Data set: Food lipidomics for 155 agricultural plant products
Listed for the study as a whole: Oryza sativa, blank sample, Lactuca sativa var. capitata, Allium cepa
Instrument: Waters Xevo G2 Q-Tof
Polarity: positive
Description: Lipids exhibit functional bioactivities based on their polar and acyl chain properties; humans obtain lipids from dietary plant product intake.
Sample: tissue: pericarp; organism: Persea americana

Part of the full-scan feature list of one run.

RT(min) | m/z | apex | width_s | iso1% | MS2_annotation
1.14 | 321.2800 | 5.5e3 | 5 | 20 |
1.14 | 295.2277 | 4.6e3 | 5 | 25 |
1.14 | 393.2594 | 3.1e3 | 4 | - |
1.15 | 359.2580 | 4.7e3 | 10 | 21 |
1.15 | 203.1814 | 3.7e3 | 5 | - |
1.16 | 312.2542 | 8.9e3 | 5 | - |
1.16 | 221.1918 | 4.5e3 | 4 | 16 |
1.18 | 305.2479 | 5.3e4 | 7 | 22 |
1.18 | 288.2534 | 2.9e4 | 5 | 20 |
1.18 | 271.2277 | 2.2e4 | 6 | 16 |
1.18 | 235.2072 | 5.4e3 | 5 | 18 |
1.18 | 253.2169 | 4.9e3 | 5 | - |
1.18 | 345.2403 | 4.5e3 | 5 | 24 |
1.18 | 299.2378 | 4.4e3 | 10 | - |
1.18 | 237.1854 | 4.2e3 | 6 | - |
1.18 | 269.2250 | 3.2e3 | 8 | - |
1.21 | 309.2424 | 9.6e4 | 5 | 22 |
1.21 | 249.2227 | 1.7e4 | 6 | - |
1.21 | 323.2583 | 8.0e3 | 5 | 19 |
1.21 | 249.1866 | 5.3e3 | 7 | 15 |
1.21 | 135.1186 | 5.2e3 | 7 | - |
1.21 | 149.1343 | 4.8e3 | 5 | - |
1.21 | 433.2546 | 4.7e3 | 7 | 24 |
1.21 | 291.2315 | 3.9e3 | 6 | - |
1.21 | 428.3000 | 3.0e3 | 7 | - |
1.24 | 349.2348 | 2.9e4 | 6 | - |
1.24 | 231.2132 | 4.8e3 | 6 | - |
1.28 | 316.2839 | 3.2e3 | 12 | 18 |
1.32 | 379.2839 | 6.1e4 | 8 | 25 |
1.32 | 301.2527 | 1.7e4 | 7 | - |
1.32 | 419.2764 | 1.6e4 | 6 | 25 |
1.32 | 312.2535 | 1.4e4 | 6 | - |
1.32 | 279.1596 | 1.3e4 | 7 | 15 |
1.32 | 149.0250 | 9.9e3 | 9 | 7 |
1.32 | 361.2742 | 6.4e3 | 9 | 28 |
1.32 | 205.0876 | 4.8e3 | 7 | - |
1.32 | 283.2412 | 4.5e3 | 10 | - |
1.32 | 414.3230 | 3.8e3 | 11 | 44 |
1.32 | 518.3228 | 3.7e3 | 13 | 28 |
1.35 | 430.3157 | 4.3e4 | 8 | 25 |
1.35 | 317.2473 | 2.6e4 | 8 | 19 |
1.35 | 235.1701 | 2.2e4 | 8 | 14 |
1.35 | 435.2705 | 2.1e4 | 8 | 27 |
1.35 | 286.2382 | 2.0e4 | 8 | - |
1.35 | 195.1394 | 1.6e4 | 8 | 6 |
1.35 | 395.2782 | 1.5e4 | 9 | 18 |
1.35 | 303.2682 | 5.8e3 | 8 | 21 |
1.35 | 414.3196 | 5.6e3 | 8 | 30 |
1.35 | 412.3066 | 4.3e3 | 8 | - |
1.35 | 444.3288 | 3.6e3 | 9 | - |
1.35 | 381.2954 | 3.0e3 | 11 | - |
1.38 | 288.2537 | 9.1e4 | 7 | 18 |
1.38 | 253.2173 | 1.8e4 | 8 | - |
1.38 | 235.2065 | 1.4e4 | 7 | - |
1.38 | 297.2426 | 7.1e3 | 10 | 11 |
1.38 | 293.2104 | 5.4e3 | 8 | - |
1.38 | 217.1968 | 3.8e3 | 7 | - |
1.38 | 272.2308 | 3.1e3 | 9 | - |
1.45 | 386.2894 | 2.7e4 | 6 | 25 |
1.45 | 267.2318 | 3.9e3 | 8 | - |
1.47 | 309.2420 | 2.0e4 | 6 | - |
1.49 | 351.2529 | 3.0e4 | 5 | 23 |
1.49 | 318.3007 | 1.7e4 | 5 | - |
1.49 | 369.2631 | 1.6e4 | 5 | 19 |
1.49 | 391.2454 | 8.2e3 | 6 | - |
1.49 | 400.3080 | 2.9e3 | 6 | - |
1.51 | 279.2317 | 3.3e3 | 4 | - |
1.54 | 295.2273 | 1.3e4 | 5 | 18 |
1.54 | 277.2178 | 4.1e3 | 5 | - |
1.59 | 414.3204 | 5.0e3 | 8 | 30 |
1.59 | 607.2537 | 4.9e3 | 5 | 28 |
1.59 | 419.2761 | 2.8e3 | 8 | 28 |
1.61 | 269.2475 | 3.5e4 | 4 | 21 |
1.61 | 287.2583 | 8.3e3 | 4 | - |
1.61 | 595.4893 | 7.7e3 | 3 | - |
1.61 | 233.2272 | 7.0e3 | 4 | - |
1.61 | 319.2628 | 6.4e3 | 8 | 21 |
1.61 | 317.2471 | 5.0e3 | 4 | 22 |
1.61 | 251.2377 | 4.6e3 | 5 | - |
1.61 | 579.5154 | 3.5e3 | 4 | 32 |
1.62 | 309.2402 | 2.7e4 | 6 | 20 |
1.62 | 417.2589 | 4.5e3 | 4 | 20 |
1.65 | 340.2479 | 9.0e3 | 4 | 21 |
1.65 | 323.2235 | 5.6e3 | 3 | - |
1.65 | 349.2337 | 5.1e3 | 5 | 16 |
1.65 | 231.2120 | 3.5e3 | 4 | - |
1.68 | 520.3393 | 2.1e4 | 4 | 30 | LPC 18:2, C26H50NO7P [M+H]+
1.71 | 302.3052 | 4.6e3 | 4 | 26 |
1.74 | 316.2836 | 6.3e3 | 3 | - |
1.74 | 299.2579 | 3.2e3 | 3 | 15 |
1.74 | 478.2920 | 3.1e3 | 3 | - |
1.74 | 289.2527 | 6.1e3 | 3 | 25 |
1.74 | 293.2478 | 3.8e3 | 3 | - |
1.78 | 297.2438 | 4.3e3 | 3 | - |
1.79 | 297.2395 | 3.4e3 | 5 | - |
1.82 | 428.2996 | 2.4e4 | 4 | 25 |
1.83 | 249.2214 | 1.6e4 | 5 | 14 |
1.83 | 267.2307 | 3.8e3 | 8 | - |
1.85 | 311.2576 | 3.2e5 | 6 | 21 |
1.85 | 351.2498 | 5.3e4 | 6 | 19 |
